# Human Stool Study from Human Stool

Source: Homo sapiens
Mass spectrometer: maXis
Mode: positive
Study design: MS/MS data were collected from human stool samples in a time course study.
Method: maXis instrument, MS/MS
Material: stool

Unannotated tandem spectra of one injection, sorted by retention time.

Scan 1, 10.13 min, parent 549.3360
(180.099 16) (229.167 7) (257.161 100) (258.163 22)

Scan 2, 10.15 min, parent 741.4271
(95.087 5) (99.043 4) (137.123 5) (147.064 8) (151.146 3) (161.160 4)
(165.090 4) (177.083 4) (193.189 3) (211.048 3) (215.168 3) (263.196 3)
(305.239 3) (319.217 3) (320.231 4) (347.205 8) (361.196 8) (362.196 3)
(362.222 4) (363.198 6) (367.208 5) (374.289 3) (375.243 6) (376.253 3)
(377.145 3) (416.183 3) (417.223 7) (417.301 5) (421.223 4) (421.290 4)
(423.335 3) (452.263 3) (463.276 4) (694.406 3) (739.407 3) (741.432 100)

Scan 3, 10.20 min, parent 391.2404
(106.859 12) (107.092 10) (110.103 11) (119.081 15) (123.046 11) (135.088 13)
(145.096 19) (153.084 14) (154.994 10) (159.111 11) (162.137 11) (167.078 16)
(173.018 11) (187.021 13) (203.186 12) (204.001 11) (207.061 13) (215.179 16)
(216.152 11) (217.156 12) (217.192 13) (252.202 11) (253.096 11) (263.207 15)
(297.107 11) (306.103 12) (319.223 15) (331.225 16) (338.239 18) (339.266 16)
(347.399 11) (357.279 23) (359.277 12) (375.268 15) (389.238 13) (391.239 100)

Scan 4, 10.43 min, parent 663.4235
(179.155 2) (193.105 2) (217.051 2) (290.235 2) (324.259 3) (325.699 2)
(327.227 2) (339.234 2) (343.223 2) (345.238 6) (347.180 2) (351.242 2)
(357.230 2) (359.253 3) (360.253 4) (361.220 4) (361.247 3) (361.278 4)
(362.261 2) (363.255 3) (365.125 3) (365.241 3) (371.248 2) (527.352 2)
(528.329 2) (573.282 2) (605.426 6) (606.425 3) (607.423 2) (647.386 2)
(647.449 2) (660.384 2) (660.441 3) (661.258 2) (661.440 6) (663.424 100)

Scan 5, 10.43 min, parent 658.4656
(103.039 15) (133.084 8) (147.060 8) (169.191 5) (177.110 6) (189.000 5)
(189.004 6) (207.119 5) (223.098 7) (255.087 9) (271.084 5) (285.098 5)
(301.280 7) (323.249 11) (327.228 8) (328.226 7) (336.166 6) (337.177 16)
(338.181 12) (339.179 13) (340.175 6) (341.180 9) (353.166 5) (355.188 19)
(356.188 11) (357.184 10) (357.237 5) (358.210 5) (359.172 8) (359.253 100)
(360.255 22) (361.260 10) (373.177 7) (655.467 7) (656.376 5) (658.475 6)

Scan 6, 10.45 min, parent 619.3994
(119.090 1) (136.086 1) (140.066 2) (262.252 2) (280.740 1) (291.213 2)
(298.298 1) (302.152 1) (313.207 2) (317.107 1) (317.200 1) (319.221 4)
(321.241 3) (323.187 2) (323.252 19) (327.218 2) (334.153 1) (337.068 1)
(343.225 2) (344.229 2) (351.233 2) (354.230 1) (393.975 2) (430.714 1)
(455.975 2) (475.985 2) (477.983 2) (517.364 1) (520.000 1) (539.998 3)
(545.392 1) (561.395 10) (562.391 3) (617.322 1) (617.396 2) (619.398 100)

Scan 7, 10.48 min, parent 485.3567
(81.880 3) (91.055 3) (109.100 5) (126.094 3) (137.139 3) (149.148 3)
(152.114 2) (157.102 3) (166.086 2) (166.115 3) (173.127 4) (188.110 3)
(189.162 2) (191.152 2) (197.125 3) (214.112 3) (227.091 3) (243.209 3)
(267.234 2) (287.156 3) (299.195 2) (314.243 2) (319.258 3) (321.206 3)
(321.272 15) (322.273 4) (339.220 10) (357.219 4) (375.209 3) (429.284 3)
(459.768 2) (482.353 4) (483.319 3) (483.354 6) (483.395 4) (485.355 100)

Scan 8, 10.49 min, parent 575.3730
(126.045 2) (149.094 2) (163.108 2) (165.088 5) (177.106 2) (205.190 2)
(231.174 2) (239.140 2) (252.142 2) (257.014 2) (261.140 2) (269.213 2)
(273.221 2) (276.233 2) (281.186 2) (289.074 2) (307.281 2) (311.220 2)
(318.206 2) (339.256 3) (357.218 2) (359.192 2) (388.320 2) (426.295 2)
(455.342 2) (502.437 2) (517.371 11) (518.362 2) (557.347 2) (559.355 2)
(559.405 2) (569.987 2) (570.946 2) (573.368 3) (573.490 2) (575.373 100)

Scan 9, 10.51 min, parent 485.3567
(120.086 4) (135.125 4) (147.117 4) (149.138 3) (171.035 4) (173.127 3)
(177.057 4) (181.127 3) (184.994 6) (185.129 3) (187.150 4) (203.144 3)
(219.162 3) (222.195 3) (224.143 4) (235.129 3) (246.194 3) (253.138 4)
(277.099 3) (281.063 4) (297.078 3) (301.221 3) (305.191 3) (321.272 17)
(322.276 11) (323.292 4) (333.202 5) (339.211 7) (357.233 5) (360.138 5)
(477.931 3) (482.339 3) (483.338 4) (483.348 4) (483.363 6) (485.358 100)

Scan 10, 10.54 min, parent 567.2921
(117.086 3) (124.080 3) (133.086 4) (147.067 3) (149.024 3) (165.088 4)
(187.151 3) (189.050 3) (199.087 3) (207.135 3) (208.820 3) (216.183 3)
(228.070 3) (229.095 3) (251.169 3) (270.962 3) (284.151 3) (321.232 5)
(327.231 7) (339.222 3) (344.256 3) (355.203 4) (357.230 3) (372.307 3)
(375.202 3) (383.295 3) (479.236 3) (495.281 3) (501.347 3) (508.280 6)
(509.288 4) (532.348 3) (565.349 3) (565.385 7) (565.612 3) (567.293 100)

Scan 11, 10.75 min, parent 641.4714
(93.070 5) (97.099 4) (109.098 5) (123.118 5) (141.128 9) (145.065 5)
(167.137 5) (179.174 4) (181.161 5) (236.161 12) (237.170 6) (245.226 6)
(253.255 8) (263.235 4) (279.231 4) (281.242 10) (299.257 20) (300.257 8)
(305.283 6) (321.240 28) (322.239 6) (323.294 7) (324.300 4) (327.227 6)
(341.206 8) (342.208 4) (343.221 100) (344.219 27) (345.207 14) (345.222 11)
(346.246 6) (349.273 30) (350.270 12) (355.215 7) (361.242 4) (373.230 4)

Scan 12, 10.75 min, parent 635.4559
(88.927 6) (105.031 6) (109.101 10) (133.089 5) (145.096 8) (166.088 5)
(179.071 6) (245.219 8) (299.253 7) (317.217 5) (321.241 100) (322.242 22)
(323.259 6) (323.298 6) (327.233 6) (335.129 8) (335.264 14) (336.285 6)
(336.713 6) (337.108 7) (337.202 37) (337.272 8) (338.210 6) (339.221 11)
(347.203 5) (353.226 5) (355.214 82) (356.219 17) (357.224 10) (373.227 49)
(374.234 7) (447.242 6) (510.150 9) (633.417 13) (633.467 9) (635.455 27)

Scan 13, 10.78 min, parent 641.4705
(95.089 6) (115.863 6) (123.113 6) (124.090 6) (165.127 8) (166.136 7)
(241.150 6) (242.157 6) (253.249 6) (254.253 6) (277.216 7) (281.249 6)
(282.242 6) (287.271 6) (289.204 6) (293.234 5) (294.188 6) (299.258 17)
(321.240 35) (322.241 7) (327.233 16) (341.199 6) (341.238 8) (342.204 9)
(343.218 100) (343.328 7) (344.029 7) (344.224 26) (345.204 13) (345.241 14)
(349.273 41) (350.233 6) (350.272 14) (355.237 11) (357.103 6) (453.087 7)

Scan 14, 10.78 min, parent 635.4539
(107.087 14) (114.860 9) (143.068 8) (144.070 9) (160.059 8) (173.073 10)
(180.107 21) (259.245 9) (285.185 9) (299.262 17) (306.256 8) (315.360 8)
(317.194 9) (320.695 10) (321.239 66) (322.242 10) (327.222 16) (335.130 8)
(335.256 10) (337.207 100) (337.261 9) (338.209 26) (339.142 8) (339.193 19)
(343.221 12) (345.132 11) (355.214 82) (356.218 31) (362.263 8) (373.225 29)
(511.146 9) (604.843 10) (633.371 8) (633.422 18) (633.460 17) (635.459 27)

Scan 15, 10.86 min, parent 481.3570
(108.088 13) (119.090 17) (125.064 13) (131.092 21) (143.066 23) (149.096 29)
(150.098 15) (159.085 23) (165.090 70) (166.092 18) (175.145 14) (177.098 17)
(177.121 13) (177.165 19) (180.110 15) (181.117 21) (184.115 13) (189.119 16)
(198.127 14) (229.196 16) (270.136 17) (283.179 13) (321.278 17) (328.235 13)
(341.252 14) (348.067 13) (369.423 13) (397.309 16) (401.323 13) (407.268 13)
(412.329 13) (442.760 13) (472.323 14) (476.718 13) (479.338 37) (481.364 100)

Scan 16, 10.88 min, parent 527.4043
(98.975 22) (99.042 6) (121.101 10) (133.086 9) (135.120 11) (159.131 7)
(166.082 10) (175.143 8) (177.116 12) (189.121 53) (189.173 6) (191.120 11)
(191.139 7) (198.081 7) (198.127 100) (199.124 9) (200.123 13) (207.131 13)
(220.077 7) (239.185 6) (260.289 7) (287.128 7) (297.150 6) (325.063 6)
(335.221 11) (358.260 75) (358.765 61) (359.261 22) (359.763 18) (360.255 10)
(360.756 6) (377.233 27) (471.364 6) (489.390 9) (499.325 8) (524.296 6)

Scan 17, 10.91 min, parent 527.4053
(77.058 7) (98.977 14) (102.974 6) (121.101 10) (133.081 9) (133.099 6)
(137.135 8) (138.072 6) (139.075 6) (143.073 7) (151.108 7) (158.990 6)
(163.145 7) (167.106 8) (168.114 16) (177.120 22) (179.127 6) (183.120 6)
(189.121 36) (193.155 6) (198.127 100) (199.127 7) (207.059 6) (207.133 11)
(223.155 10) (235.199 6) (250.173 6) (275.162 6) (303.269 7) (310.175 6)
(331.159 6) (358.264 58) (358.762 23) (367.320 6) (377.236 12) (378.249 8)

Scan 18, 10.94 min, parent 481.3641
(123.116 15) (124.070 15) (125.086 15) (133.089 16) (137.103 14) (149.098 20)
(156.935 14) (165.089 69) (166.093 14) (172.094 15) (177.087 16) (177.159 30)
(196.093 14) (203.108 15) (206.119 16) (207.190 14) (209.149 15) (211.111 14)
(231.130 20) (241.027 14) (260.091 15) (283.196 16) (287.190 14) (309.215 16)
(313.292 14) (319.263 36) (320.269 17) (321.273 16) (373.230 19) (375.338 14)
(387.308 16) (422.690 15) (443.337 18) (461.405 17) (479.343 26) (481.365 100)

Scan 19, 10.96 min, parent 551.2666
(133.088 3) (135.107 4) (216.141 3) (298.181 3) (299.177 3) (300.184 4)
(354.307 3) (375.219 4) (377.245 5) (422.251 4) (423.253 4) (424.258 6)
(449.235 9) (450.227 5) (452.241 6) (463.209 4) (477.227 4) (478.242 4)
(480.256 4) (483.199 3) (491.246 3) (495.274 14) (496.279 9) (505.320 3)
(508.268 3) (509.235 4) (517.402 3) (522.248 6) (523.270 39) (523.369 3)
(524.274 19) (531.378 3) (535.221 4) (536.239 7) (549.377 5) (551.266 100)

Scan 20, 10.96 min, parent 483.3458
(107.084 7) (109.108 8) (142.952 7) (145.106 8) (176.149 8) (177.095 8)
(198.125 8) (207.133 11) (217.188 8) (224.109 9) (226.110 8) (231.997 8)
(247.114 8) (264.111 8) (311.153 7) (316.180 8) (318.170 9) (319.254 27)
(320.269 9) (321.276 11) (321.344 7) (325.960 8) (327.139 8) (337.184 8)
(345.761 8) (347.108 8) (348.743 8) (356.053 8) (378.259 7) (397.261 19)
(397.270 18) (397.319 8) (443.359 9) (481.362 41) (481.697 7) (483.345 100)

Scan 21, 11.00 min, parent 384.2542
(95.088 4) (103.053 12) (119.054 5) (123.116 5) (131.049 21) (135.044 100)
(136.047 12) (137.063 5) (145.064 6) (147.040 6) (149.059 5) (157.064 4)
(161.059 15) (163.075 4) (171.082 5) (173.061 5) (174.067 4) (175.078 5)
(180.143 4) (187.073 6) (189.121 4) (242.143 4) (283.162 7) (284.172 5)
(311.169 6) (327.225 4) (382.392 4) (384.250 10)

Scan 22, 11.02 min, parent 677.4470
(93.074 9) (110.034 10) (110.067 9) (146.093 10) (148.132 8) (166.084 20)
(189.128 9) (204.081 8) (209.081 9) (235.798 8) (241.148 8) (248.222 10)
(281.253 10) (321.234 16) (327.233 10) (332.076 10) (335.253 13) (336.261 9)
(337.203 14) (337.233 11) (339.177 12) (341.216 15) (343.225 11) (357.243 8)
(359.216 10) (361.269 46) (362.278 12) (363.272 13) (376.183 12) (395.203 9)
(427.750 8) (438.268 10) (472.329 14) (607.302 8) (675.402 12) (677.447 100)

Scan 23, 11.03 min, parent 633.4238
(133.086 9) (137.135 5) (166.083 8) (174.117 5) (180.092 6) (188.841 6)
(207.081 6) (211.115 8) (229.098 7) (265.159 6) (277.232 6) (291.226 6)
(293.205 10) (314.155 7) (320.828 6) (321.236 14) (323.263 6) (327.229 17)
(330.983 7) (335.251 9) (336.231 7) (361.274 12) (362.279 8) (473.047 6)
(483.405 5) (516.834 6) (564.144 7) (569.435 6) (573.488 6) (575.411 12)
(576.418 6) (595.341 8) (598.357 6) (631.373 7) (631.453 12) (633.424 100)

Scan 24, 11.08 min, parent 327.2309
(95.085 11) (103.075 9) (107.083 9) (121.065 10) (122.103 9) (123.123 10)
(133.106 13) (141.889 8) (141.975 9) (149.132 12) (156.106 13) (156.904 12)
(163.028 11) (163.116 11) (175.046 12) (192.150 8) (201.091 9) (204.988 10)
(215.184 8) (216.182 11) (226.093 9) (229.032 11) (241.053 11) (244.885 11)
(247.071 11) (251.206 10) (251.906 10) (256.269 12) (263.153 9) (265.188 8)
(275.133 9) (287.997 9) (293.181 9) (325.207 14) (325.222 10) (327.232 100)

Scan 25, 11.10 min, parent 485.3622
(123.052 20) (129.105 23) (135.120 20) (136.106 20) (141.083 22) (145.109 25)
(146.054 23) (149.101 24) (151.064 22) (155.047 26) (159.096 21) (163.153 20)
(180.145 20) (181.145 21) (188.042 23) (189.159 37) (196.113 22) (207.028 21)
(212.072 23) (217.196 34) (219.957 22) (225.119 22) (227.053 20) (233.110 20)
(317.263 22) (319.265 35) (332.145 21) (340.221 25) (343.260 21) (380.203 23)
(402.230 21) (418.883 20) (482.314 25) (482.363 41) (483.342 50) (485.362 100)

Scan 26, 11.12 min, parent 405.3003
(123.081 7) (151.076 100) (152.077 16) (177.092 6) (191.108 14) (205.121 6)

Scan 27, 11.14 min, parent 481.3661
(95.058 9) (95.090 9) (135.115 11) (139.077 9) (147.074 12) (158.915 13)
(165.090 10) (165.170 9) (171.111 13) (177.165 12) (185.091 9) (189.164 9)
(191.170 10) (193.121 10) (196.132 10) (204.186 10) (205.031 9) (258.135 9)
(261.270 11) (271.181 10) (273.047 10) (277.214 9) (288.169 9) (315.256 14)
(341.173 14) (386.044 9) (397.300 14) (411.319 9) (427.321 9) (443.307 15)
(451.352 21) (452.356 13) (479.317 14) (479.332 12) (479.343 21) (481.365 100)

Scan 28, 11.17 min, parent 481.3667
(122.071 6) (131.082 6) (133.069 10) (138.136 7) (144.091 7) (147.113 6)
(149.131 6) (163.114 6) (165.058 7) (166.091 8) (169.014 8) (175.151 8)
(189.130 6) (227.071 7) (249.166 7) (250.234 9) (281.197 6) (288.747 7)
(295.152 7) (334.181 6) (347.196 8) (349.141 7) (356.226 6) (367.302 11)
(368.291 7) (385.353 8) (397.314 13) (398.317 6) (401.354 6) (421.258 7)
(429.298 6) (446.900 7) (451.352 13) (452.375 9) (463.280 7) (481.368 100)

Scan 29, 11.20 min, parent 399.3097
(107.087 14) (109.101 13) (116.089 13) (121.104 12) (144.086 12) (146.020 12)
(149.138 12) (151.103 12) (152.976 14) (155.105 13) (167.038 12) (173.090 13)
(174.109 15) (186.981 12) (191.106 12) (194.930 14) (203.186 14) (205.108 12)
(206.103 13) (227.141 13) (245.054 12) (245.138 12) (245.957 12) (279.141 12)
(296.127 14) (304.112 13) (326.210 13) (339.292 13) (345.171 15) (355.125 17)
(367.117 12) (380.313 13) (384.324 13) (397.259 17) (397.305 12) (399.312 100)

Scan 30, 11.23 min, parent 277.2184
(58.897 12) (67.039 10) (91.055 11) (92.093 11) (95.087 10) (106.076 12)
(106.090 13) (107.087 10) (109.105 12) (112.070 10) (121.025 26) (121.103 23)
(123.048 10) (126.054 11) (131.090 15) (135.079 10) (135.113 12) (145.097 12)
(145.138 11) (149.023 100) (151.076 16) (157.019 10) (163.077 19) (167.041 24)
(169.056 13) (182.996 10) (185.140 11) (192.016 11) (196.967 10) (201.049 13)
(219.074 11) (220.064 11) (223.034 12) (229.077 11) (261.219 11) (275.299 12)
